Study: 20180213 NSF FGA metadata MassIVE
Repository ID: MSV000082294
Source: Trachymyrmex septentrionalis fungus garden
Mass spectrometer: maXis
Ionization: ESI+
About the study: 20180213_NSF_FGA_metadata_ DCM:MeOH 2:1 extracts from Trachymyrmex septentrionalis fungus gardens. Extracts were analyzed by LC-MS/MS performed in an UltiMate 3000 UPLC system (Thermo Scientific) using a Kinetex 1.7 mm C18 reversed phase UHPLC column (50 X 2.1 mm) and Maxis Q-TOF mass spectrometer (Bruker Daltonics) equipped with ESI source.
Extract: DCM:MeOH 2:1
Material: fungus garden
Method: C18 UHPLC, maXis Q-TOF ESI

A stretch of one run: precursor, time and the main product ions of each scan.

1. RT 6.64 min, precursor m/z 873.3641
{"m_z": [450.1758,449.1821,448.1766,405.1834,404.1852], "RelativeIntensity": [8,20,100,6,29]}

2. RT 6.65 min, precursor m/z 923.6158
{"m_z": [643.3687,625.3571,342.2135,341.2110,324.2026,323.1996,320.1894], "RelativeIntensity": [5,4,19,84,29,100,3]}

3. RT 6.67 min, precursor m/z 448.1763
{"m_z": [448.1758,404.1878,355.0582,345.1146,343.1607,315.1429,306.6703,287.2005,279.1427,269.1545,267.1070,243.1987,232.0344,230.0546,212.0842,191.1484,185.1360,180.1160,174.1340,173.1311,171.1124,155.0206], "RelativeIntensity": [100,81,6,5,8,5,6,6,7,5,6,5,6,5,8,14,7,5,5,35,7,5]}

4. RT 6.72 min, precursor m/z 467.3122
{"m_z": [467.3105,424.2928,405.1761,394.1973,393.1952,391.3105,375.1643,356.2451,341.1201,339.1635,331.1580,297.0525,279.2107,247.1009,233.1281,191.1049,171.0300,167.9263,166.0963,155.0120,135.1194,129.0649], "RelativeIntensity": [100,9,9,9,13,10,8,11,9,18,9,8,10,10,13,9,9,11,8,10,9,10]}

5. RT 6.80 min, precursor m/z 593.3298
{"m_z": [593.3271,591.4678,590.3223,534.2428,473.5522,413.3697,376.2414,334.0258,290.9258,284.2626,280.2145,253.1826,244.2207,240.0965,211.0303,207.1416,191.1416,189.0894,185.0163,133.0864,113.0562,98.0574], "RelativeIntensity": [100,5,7,6,6,5,6,10,6,8,8,7,11,7,10,6,8,5,5,7,7,6]}

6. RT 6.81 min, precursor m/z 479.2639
{"m_z": [479.2667,423.1286,371.2199,368.1384,367.1421,330.2499,325.2079,319.1753,318.1625,317.1527,300.0647,206.0368,205.0329,189.0510,184.0876,183.1002,183.0780,167.9972,158.0643,157.0598,156.0541,105.0755], "RelativeIntensity": [68,12,35,17,27,11,19,33,75,25,12,11,21,11,26,14,21,11,11,57,100,11]}

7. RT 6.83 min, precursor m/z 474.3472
{"m_z": [474.3497,426.1982,375.1315,363.2268,345.1598,311.1773,307.1236,297.1767,296.1775,295.1737,289.1013,277.1596,251.1796,233.1770,184.1006,183.0647,179.0571,175.1321,165.0345,163.0740,130.9968,117.0893], "RelativeIntensity": [18,15,17,20,12,14,12,13,39,100,13,27,14,11,16,11,46,21,34,16,17,14]}

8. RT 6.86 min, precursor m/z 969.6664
{"m_z": [969.6676,919.0126,902.9073,821.3074,670.2476,661.7596,608.0493,578.5067,552.3082,529.2671,507.7929,507.0992,487.0251,477.1380,461.1568,420.2076,398.0041,283.2623,277.0724,176.1388,176.1038,175.1318], "RelativeIntensity": [100,4,2,2,4,4,3,3,4,3,3,5,3,3,3,3,3,2,2,3,3,3]}

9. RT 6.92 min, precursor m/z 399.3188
{"m_z": [393.9846,375.1639,360.1879,359.1968,358.1558,357.1500,337.1945,327.0170,316.1416,288.1420,281.1581,269.9345,269.0012,226.0593,203.1217,197.1371,196.0339,175.1159,172.1122,150.1319,135.1204,125.9898], "RelativeIntensity": [27,44,31,100,26,100,30,27,24,32,24,36,26,27,25,27,31,30,33,24,23,30]}

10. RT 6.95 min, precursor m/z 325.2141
{"m_z": [325.2175,268.1685,265.1913,235.8600,233.1594,223.0973,217.8150,194.1409,186.2205,169.9908,160.0331,159.1702,131.0904,116.1503,110.1067,107.0825], "RelativeIntensity": [100,16,30,16,28,15,23,13,39,19,25,34,28,12,40,15]}

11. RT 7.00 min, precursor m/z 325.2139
{"m_z": [325.2181,319.1314,314.1159,309.1441,308.3389,308.1972,306.1020,291.0688,242.2491,232.9982,226.1629,167.9927,135.0734,133.0981,95.0827], "RelativeIntensity": [100,7,9,5,10,6,8,8,8,5,5,10,7,10,8]}

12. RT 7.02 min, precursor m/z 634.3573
{"m_z": [634.3636,576.3412,574.3381,522.2131,514.3134,462.2192,380.2121,347.6918,347.1977,333.2788,320.1847,310.2859,279.1835,278.1833,260.1607,252.1657,242.1574,232.1312,199.0723,187.1395,176.1143,161.0943], "RelativeIntensity": [100,17,28,13,17,14,16,13,13,14,19,14,14,22,13,13,13,31,13,13,17,13]}

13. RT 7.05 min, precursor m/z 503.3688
{"m_z": [503.3763,501.4225,447.1534,441.0104,359.1929,319.2528,307.2546,275.0624,253.1851,225.0899,190.0475,189.1112,179.1064,175.1518,173.0863,163.0716,149.0943,134.1061,133.0993,127.0670,125.0954,117.0902], "RelativeIntensity": [30,20,32,20,28,25,20,25,22,20,32,36,50,29,28,35,100,38,83,25,23,38]}

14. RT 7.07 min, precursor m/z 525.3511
{"m_z": [525.3504,508.4104,505.3355,503.3233,493.2352,448.2443,409.2694,390.2533,389.2539,389.2001,371.2348,367.1684,361.2114,313.1990,310.6866,252.1592,184.0756,175.1337,173.9888,173.1186,166.1275,108.0504], "RelativeIntensity": [100,2,3,3,2,2,2,2,5,3,2,3,2,3,2,2,2,3,2,3,2,2]}

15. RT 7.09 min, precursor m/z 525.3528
{"m_z": [525.3505,505.3389,505.2758,485.3315,467.3217,453.3022,447.2916,430.2506,335.2269,328.1103,313.1953,283.0522,281.1677,271.1283,271.0468,255.1385,184.0744,181.1007,176.0660,175.1380,166.9781,117.0922], "RelativeIntensity": [100,4,2,2,3,2,3,2,2,2,4,2,2,2,3,2,4,2,2,4,2,4]}

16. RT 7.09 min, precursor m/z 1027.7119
{"m_z": [1027.7069,1024.5553,1023.5002,996.9420,977.4995,972.4280,937.6425,863.0804,828.4387,799.4868,542.1680,525.8461,519.1615,502.3414,487.1278,383.1799,348.1880,325.2150,293.1558,252.1444,233.1766,175.1341], "RelativeIntensity": [100,3,4,4,3,4,3,3,3,4,3,3,3,3,2,2,3,3,4,3,2,3]}

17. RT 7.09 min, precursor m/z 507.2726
{"m_z": [483.7802,450.2954,359.1758,358.2365,357.8067,315.1612,258.9970,233.1810,232.0788,230.1534,220.1430,207.1374,205.1338,202.1600,201.1664,189.1270,178.9728,178.0867,173.0777,163.0990,131.0946,124.1238], "RelativeIntensity": [42,46,52,45,41,45,65,51,40,100,39,38,70,52,53,50,82,43,54,91,62,80]}

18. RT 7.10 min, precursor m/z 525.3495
{"m_z": [525.3500,523.3378,508.4240,503.3339,478.2009,448.2679,447.2963,429.2864,427.2956,391.2851,390.2463,389.2425,388.2492,341.0736,337.1078,310.1877,294.1860,257.2136,195.9920,192.0655,157.1196,125.0954], "RelativeIntensity": [100,5,2,3,2,2,7,2,2,3,2,6,2,2,2,4,2,2,3,3,2,3]}

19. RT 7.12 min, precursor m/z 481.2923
{"m_z": [481.2870,479.2911,417.1967,416.1908,398.1462,356.2251,355.2232,344.1089,333.1216,325.2350,313.0847,309.1301,302.1629,299.0643,267.1812,242.1887,210.0948,207.0245,199.1425,140.1228,135.9242,123.1151], "RelativeIntensity": [100,7,6,4,3,23,72,4,3,4,4,3,3,5,3,3,3,3,4,6,3,3]}

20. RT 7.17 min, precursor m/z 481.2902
{"m_z": [481.2904,463.8153,373.2357,357.2169,355.2215,341.1893,321.2045,301.0578,299.0635,285.0270,283.0388,282.0505,281.0510,226.0390,225.0399,224.0886,224.0628,223.0611,209.0060,167.0472,159.0815,149.0444], "RelativeIntensity": [41,18,35,19,20,29,17,24,100,17,31,25,57,20,59,18,38,66,17,25,20,57]}

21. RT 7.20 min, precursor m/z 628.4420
{"m_z": [343.2266,327.2287,326.2148,325.2128], "RelativeIntensity": [6,16,21,100]}

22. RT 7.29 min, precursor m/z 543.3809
{"m_z": [541.3917,507.3371,506.3421,505.3458,503.3118,487.3152,448.2968,447.2897,390.4195,390.2590,389.2503,389.2082,371.2428,331.2036,233.1714,225.1273,175.1342,157.1278,133.0908,117.0927,111.0510,108.0856], "RelativeIntensity": [16,9,16,28,14,11,15,49,11,11,100,12,10,12,13,14,21,10,14,12,13,9]}

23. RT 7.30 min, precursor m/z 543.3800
{"m_z": [506.3330,505.3416,503.3179,448.2961,447.3694,447.2912,441.3050,429.2841,390.2474,389.2525,387.2359,376.3280,331.2136,313.1984,255.1533,175.1314,170.0414,158.1327,157.1261,119.0943,118.0916,117.0899], "RelativeIntensity": [32,85,14,22,15,100,14,15,20,75,25,16,57,50,35,38,14,18,31,15,15,65]}

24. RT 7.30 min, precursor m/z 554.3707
{"m_z": [554.3701,552.3671,551.6656,551.3682,505.3747,505.3253,498.2839,497.2987,447.2920,447.2630,390.2507,389.2826,389.2520,388.2386,371.2248,340.3173,331.2090,300.2112,265.1136,233.1741,177.1143,157.1051], "RelativeIntensity": [100,2,2,2,2,4,2,3,5,2,2,2,3,1,3,4,2,1,2,3,2,2]}

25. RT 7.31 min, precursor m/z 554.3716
{"m_z": [554.3707,552.3711,551.8708,505.3368,503.3145,448.2774,447.2940,445.2818,389.2461,340.3233,333.2751,329.1906,310.6837,310.2156,300.0491,291.2205,251.1706,251.0941,241.0914,233.1708,213.1647,123.1172], "RelativeIntensity": [100,2,3,8,2,2,4,3,5,9,2,2,2,2,2,2,2,2,2,3,2,8]}

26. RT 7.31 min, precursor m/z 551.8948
{"m_z": [531.3998,505.3333,497.2782,495.2860,459.2307,447.2833,389.2500,351.1947,341.3308,341.1985,340.3196,331.2025,294.1974,278.1499,219.1793,185.0846,176.1433,175.1387,133.1046,123.1150,117.0888,116.0836], "RelativeIntensity": [24,46,22,26,25,71,67,43,22,25,31,28,34,23,29,23,35,38,24,24,100,31]}

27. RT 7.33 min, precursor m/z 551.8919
{"m_z": [550.3714,549.2819,481.2874,447.2816,437.2775,437.2366,389.2624,389.2384,363.3528,355.2179,340.3499,340.3171,333.2117,331.2174,308.1106,255.1736,233.1747,231.1218,210.0200,149.1335,149.0624,117.0926], "RelativeIntensity": [52,46,100,66,47,54,59,48,57,66,73,71,62,55,47,47,57,46,47,50,47,68]}

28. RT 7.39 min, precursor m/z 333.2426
{"m_z": [331.2045,315.9461,272.1926,258.8613,257.2303,241.2736,231.1346,224.1248,195.0956,195.0726,194.0676,177.1266,165.0889,163.1474,150.0911,147.1150,142.0269,100.1099], "RelativeIntensity": [5,8,8,8,4,8,9,100,9,7,7,9,5,9,8,10,10,9]}

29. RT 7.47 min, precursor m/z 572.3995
{"m_z": [569.3662,564.3812,563.3723,548.3661,505.3381,503.3521,487.3165,448.3097,447.2927,389.2512,369.3651,326.1729,313.1986,293.1778,292.1678,291.1498,248.1166,233.1734,175.1343,157.1272,124.1239,117.0905], "RelativeIntensity": [12,12,25,11,45,13,12,16,100,21,16,11,30,13,12,22,11,27,33,11,12,20]}

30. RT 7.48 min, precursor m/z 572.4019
{"m_z": [563.3727,561.3618,545.3514,506.3289,505.3309,503.3126,448.2914,447.2900,425.3152,390.2498,389.2502,371.2437,369.3540,331.2014,329.1841,313.1994,271.1496,266.1369,233.1750,175.1300,117.0885,99.0827], "RelativeIntensity": [33,19,17,26,71,19,24,83,15,27,100,23,25,18,28,26,19,28,19,20,46,18]}

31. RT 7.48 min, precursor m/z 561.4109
{"m_z": [478.4110,344.2227,343.2072,309.2287,308.2608,307.2640,250.1438,241.1511,240.1490,239.1433,236.2027,234.9742,233.1740,176.1428,175.1301,173.1249,157.1196,118.0973,117.0914,116.0861,115.0795,105.0669], "RelativeIntensity": [15,18,78,24,13,14,23,15,25,100,16,17,55,22,51,14,47,20,81,22,31,13]}

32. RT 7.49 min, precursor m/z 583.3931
{"m_z": [583.3932,581.3716,558.0183,537.2862,505.3418,503.2464,487.3202,447.3007,390.2609,389.2562,389.1618,387.2258,372.2423,331.2154,310.1466,237.1136,233.1786,177.1463,157.1054,119.1007,117.0883,99.0784], "RelativeIntensity": [100,2,3,2,2,1,2,3,2,3,2,2,1,1,1,2,2,2,2,2,2,2]}

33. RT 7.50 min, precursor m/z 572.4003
{"m_z": [564.3811,563.3811,563.2983,505.3321,503.3194,447.2936,446.2743,389.2505,371.2411,340.2184,331.2093,314.2070,313.2002,291.2325,291.1513,273.1705,255.1560,233.1742,175.1309,157.1256,136.1095,117.0906], "RelativeIntensity": [12,16,12,60,15,95,14,100,13,13,44,12,39,14,13,13,16,14,29,13,12,40]}

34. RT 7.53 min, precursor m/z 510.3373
{"m_z": [507.3087,450.2878,396.3012,371.7981,343.2070,335.2597,321.2021,282.1541,266.1552,265.1566,258.8561,247.2192,243.1033,239.1431,197.0845,191.1424,187.1175,182.0893,161.0965,161.0762,124.0994,105.0720], "RelativeIntensity": [16,10,10,13,89,10,10,22,12,29,10,13,10,21,14,100,12,13,9,11,11,46]}

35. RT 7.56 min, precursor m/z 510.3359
{"m_z": [507.2925,450.3069,390.8221,343.1962,333.0524,295.2061,295.1154,281.1483,240.1487,239.2059,239.1432,227.1465,223.1459,217.1579,207.1350,199.0974,191.1422,161.0962,159.0829,148.1136,135.0806,105.0710], "RelativeIntensity": [7,5,5,10,6,27,6,12,11,6,100,5,7,7,5,8,20,20,5,6,9,10]}

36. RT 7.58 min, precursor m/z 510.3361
{"m_z": [467.2934,439.2419,341.2318,296.2044,295.2135,280.0837,241.1582,240.1468,239.1412,239.0992,233.1354,231.2124,210.0686,204.0883,197.0992,191.1468,181.0896,177.1140,161.0916,129.0495,107.0912,105.0507], "RelativeIntensity": [11,9,10,10,36,9,13,8,100,8,11,9,10,8,14,32,10,10,11,9,18,9]}

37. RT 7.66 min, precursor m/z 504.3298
{"m_z": [504.3299,445.3113,444.3035,393.2021,392.2131,390.2561,388.2444,335.1972,333.1811,332.1881,330.1764,305.1701,303.1596,255.1456,252.1217,236.1310,201.9618,190.1238,182.1206,163.1180,162.2038,148.1110], "RelativeIntensity": [100,23,46,10,7,7,10,6,7,20,7,8,7,9,6,37,6,13,6,12,8,6]}

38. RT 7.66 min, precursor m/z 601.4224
{"m_z": [563.3732,561.3685,545.3805,543.3697,505.3385,448.3133,447.2921,445.2797,429.2861,410.2653,390.2546,389.2495,371.2374,332.2247,331.2127,313.1990,257.2322,255.1638,233.1954,175.1336,161.1304,108.0852], "RelativeIntensity": [26,19,21,31,64,42,100,38,22,22,19,57,35,21,30,27,21,23,20,50,19,25]}

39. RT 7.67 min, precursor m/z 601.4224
{"m_z": [563.3770,561.3707,543.4067,543.3671,521.3789,505.3488,447.2923,431.3091,409.2695,390.2518,389.2528,361.2768,331.2088,313.2009,255.1693,233.1720,175.1276,164.1171,151.1129,117.0892,100.0820,99.0798], "RelativeIntensity": [35,48,17,31,23,75,100,16,27,36,59,16,41,49,16,71,27,21,21,59,19,27]}

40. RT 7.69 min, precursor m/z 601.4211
{"m_z": [563.3722,506.3322,505.3308,504.3142,503.3265,448.2922,447.2876,429.2804,390.2560,389.2489,387.2506,371.2351,331.2120,313.1961,249.2321,234.1908,233.1753,175.1331,159.1430,157.1244,117.0888,116.0810], "RelativeIntensity": [40,15,100,15,15,48,80,19,27,96,16,41,36,49,15,19,30,56,16,16,64,18]}

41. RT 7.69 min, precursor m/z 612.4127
{"m_z": [612.4128,609.3704,572.1628,571.1830,563.3744,561.3566,545.3470,508.3407,505.3313,448.2796,447.2943,445.2690,423.2471,390.2484,389.2447,291.2209,283.2516,278.2265,270.1664,183.0709,175.1270,101.0938], "RelativeIntensity": [100,1,1,2,2,3,2,2,2,2,1,2,1,1,3,1,1,2,1,1,1,1]}

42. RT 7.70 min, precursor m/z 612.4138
{"m_z": [612.4127,609.3549,571.1886,563.3758,505.3361,503.3251,488.3170,448.3009,447.2935,390.2550,389.2526,374.2776,364.1894,360.2136,252.0697,228.0882,227.1497,177.1438,175.1331,169.9924,157.1273,117.0931], "RelativeIntensity": [100,2,1,2,2,1,1,2,2,2,2,1,1,1,1,2,1,1,2,1,1,4]}

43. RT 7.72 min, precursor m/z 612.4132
{"m_z": [612.4125,610.2576,609.3727,571.1923,506.3463,505.3302,503.3123,453.3658,453.3002,448.2965,447.2978,429.2700,396.2263,389.2475,354.1898,353.2479,340.2035,329.2181,313.2003,309.1358,246.1440,215.1411], "RelativeIntensity": [100,2,2,2,3,3,2,2,2,2,3,1,1,3,2,2,1,2,2,2,2,1]}

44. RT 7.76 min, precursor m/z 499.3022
{"m_z": [499.3038,480.3022,412.3191,335.2234,335.1579,331.1605,330.1632,328.1525,300.2007,299.2066,298.0788,261.0128,255.1420,248.1250,238.1352,226.1277,211.1512,209.0919,187.7815,179.1220,167.9871,105.0361], "RelativeIntensity": [100,4,3,10,3,3,6,4,4,5,3,3,5,4,3,3,4,4,3,3,3,6]}

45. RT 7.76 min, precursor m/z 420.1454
{"m_z": [417.2905,364.0817,316.0755,313.2242,295.1501,293.1482,264.2203,260.0202,239.1405,225.1640,223.1622,198.9962,190.0854,170.0024,169.0600,167.9927,147.1154,143.0936,108.0481,105.0718,103.0555,101.0611], "RelativeIntensity": [14,21,11,9,9,10,11,10,23,13,10,12,9,17,12,100,16,19,13,73,12,14]}

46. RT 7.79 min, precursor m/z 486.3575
{"m_z": [316.2344,315.2325,315.1770,256.2029,245.1478,231.1326,227.1418,219.2094,217.1634,209.1351,199.1175,192.1260,191.1068,173.0972,163.1466,162.0927,157.0635,150.1361,149.1318,121.1034,109.0624,107.0834], "RelativeIntensity": [25,100,8,8,10,9,8,37,8,11,9,17,29,14,8,8,9,11,24,9,11,16]}

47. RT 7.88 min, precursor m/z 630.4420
{"m_z": [621.4279,619.4149,603.3976,563.3760,561.3562,505.4143,505.3393,503.3215,448.2920,447.2884,425.3171,390.2495,389.2555,331.2156,313.1938,255.1565,234.1798,233.1822,175.1330,157.1246,157.1040,117.0881], "RelativeIntensity": [11,15,12,37,21,12,54,24,27,100,11,22,67,17,17,13,17,16,42,27,15,15]}

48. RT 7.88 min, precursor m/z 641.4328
{"m_z": [641.4348,639.3540,621.4342,621.2407,583.2112,563.3704,505.3410,503.3332,448.3022,447.2934,445.2776,423.2820,389.2489,382.1945,312.1852,267.0962,263.1544,251.1973,229.1268,163.0927,117.0883,115.0760], "RelativeIntensity": [100,1,3,1,1,2,1,1,2,4,2,1,2,1,1,1,1,2,1,2,2,2]}

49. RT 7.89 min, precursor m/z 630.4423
{"m_z": [622.4307,621.4262,564.3730,563.3730,561.3715,506.3381,505.3366,503.3167,447.2902,390.2532,389.2513,387.2359,371.2458,331.2151,255.1553,233.1772,197.1131,175.1321,117.0908,117.0687,115.0750,108.0821], "RelativeIntensity": [20,57,35,83,22,23,84,37,81,24,100,23,34,35,23,70,23,61,81,30,18,19]}

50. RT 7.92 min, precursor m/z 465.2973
{"m_z": [465.2946,463.2816,447.2941,419.3192,382.2769,367.8018,359.2425,358.2403,357.2398,356.2287,355.2201,307.2077,279.2307,250.1908,250.1480,232.1281,220.1072,191.1071,190.1256,149.0946,136.0769,126.1318], "RelativeIntensity": [100,6,2,2,2,2,4,10,50,5,5,2,2,2,3,3,2,3,3,3,2,2]}

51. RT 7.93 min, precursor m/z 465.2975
{"m_z": [465.2973,463.2812,408.2896,366.3011,359.2463,358.2417,358.1671,357.2417,356.2381,355.2243,352.2215,333.2466,332.1645,301.0562,296.1490,250.1433,232.1396,200.1065,191.1079,190.1202,149.0947,111.1196], "RelativeIntensity": [100,5,1,1,1,8,2,26,1,3,1,1,1,1,1,7,1,1,2,4,1,1]}

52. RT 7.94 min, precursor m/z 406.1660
{"m_z": [336.3039,324.2920,257.1383,240.1699,239.1776,197.1295,193.1193,183.1184,171.1183,169.9923,169.0017,167.9955,159.1141,159.0778,155.0851,145.1035,145.0120,141.0682,137.1267,131.0847,109.0952,105.0668], "RelativeIntensity": [5,4,4,6,26,10,8,16,5,13,8,100,5,6,23,4,6,5,5,6,6,7]}

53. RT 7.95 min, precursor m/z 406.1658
{"m_z": [391.2883,379.3124,303.1689,277.1541,253.1199,243.1435,241.1208,240.1825,239.1801,237.1640,233.1364,197.0984,189.0866,184.1193,183.1189,168.9981,168.1032,167.9948,157.0759,156.0901,155.1161,155.0859], "RelativeIntensity": [10,8,10,10,15,11,13,25,57,10,16,8,12,8,30,32,15,100,11,9,9,76]}

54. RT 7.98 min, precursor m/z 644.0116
{"m_z": [642.4390,641.9312,641.4332,618.4156,609.6472,587.4133,479.1609,475.2709,474.2780,418.2409,417.2371,392.3123,383.2760,340.1823,303.1378,301.9783,300.1762,298.2870,269.1497,264.0724,255.1307,184.0734], "RelativeIntensity": [19,58,100,11,12,13,10,12,22,10,10,17,10,10,11,11,13,18,10,16,11,11]}

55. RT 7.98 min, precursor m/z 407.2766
{"m_z": [407.2776,392.0806,380.0797,302.8007,296.1635,295.1516,295.1120,272.1143,239.1428,237.2399,227.1269,226.1561,223.1688,197.1292,191.0005,183.0281,175.2203,170.9983,167.9952,155.0796,150.0340,149.1317], "RelativeIntensity": [99,17,15,12,16,100,21,13,11,17,17,12,13,17,19,42,22,12,22,11,14,21]}

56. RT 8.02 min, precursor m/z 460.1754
{"m_z": [460.1711,357.1176,356.1134,300.0396,296.2409,294.1876,293.1908,279.1702,238.1308,237.1264,223.1076,222.1017,209.1339,208.0105,189.1373,185.1304,181.0993,175.1132,159.0818,123.1187,105.0690,103.0515], "RelativeIntensity": [21,7,31,4,5,11,40,7,45,100,9,8,27,5,4,4,5,5,10,4,27,5]}

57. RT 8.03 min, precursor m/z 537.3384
{"m_z": [537.3411,535.3214,477.3189,373.7771,296.1445,268.1849,249.1049,238.1243,236.1651,231.0903,222.1408,219.2152,213.0712,195.0646,193.0500,186.0935,184.8866,184.0759,167.0738,149.0856,149.0597,121.0609], "RelativeIntensity": [100,40,24,9,12,8,8,9,9,10,12,15,21,10,8,10,11,11,10,14,18,12]}

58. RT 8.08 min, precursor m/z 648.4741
{"m_z": [591.4006,590.3994,568.4218,502.1950,480.2703,452.3273,425.3132,309.2233,251.1808,233.1778,215.1666,176.1262,175.1346,166.1288,161.1257,157.1698,157.1238,118.0921,117.0925,115.0724,108.0831,99.0798], "RelativeIntensity": [18,75,25,18,21,21,27,47,21,26,37,19,86,20,18,22,100,18,60,71,18,18]}

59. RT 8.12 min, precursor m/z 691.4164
{"m_z": [691.4220,689.4135,645.2916,633.3970,629.4035,575.5359,519.2691,517.2998,510.0088,463.2455,416.9417,317.1091,301.2105,298.1177,242.1586,197.1290,185.0870,184.0790,157.1031,155.0075,135.0636,121.1005], "RelativeIntensity": [100,18,12,10,11,16,9,10,11,11,13,10,12,12,12,9,12,23,10,11,12,14]}

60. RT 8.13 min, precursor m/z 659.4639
{"m_z": [659.4688,641.5729,565.3727,545.3715,505.2906,503.3296,447.2935,389.2522,353.2365,343.2027,331.2136,313.2037,291.2156,255.1599,215.1535,210.0830,184.0720,175.1371,157.1246,139.0751,117.0925,115.0712], "RelativeIntensity": [29,16,19,18,23,17,99,49,18,20,19,43,16,17,16,22,37,25,17,16,100,25]}
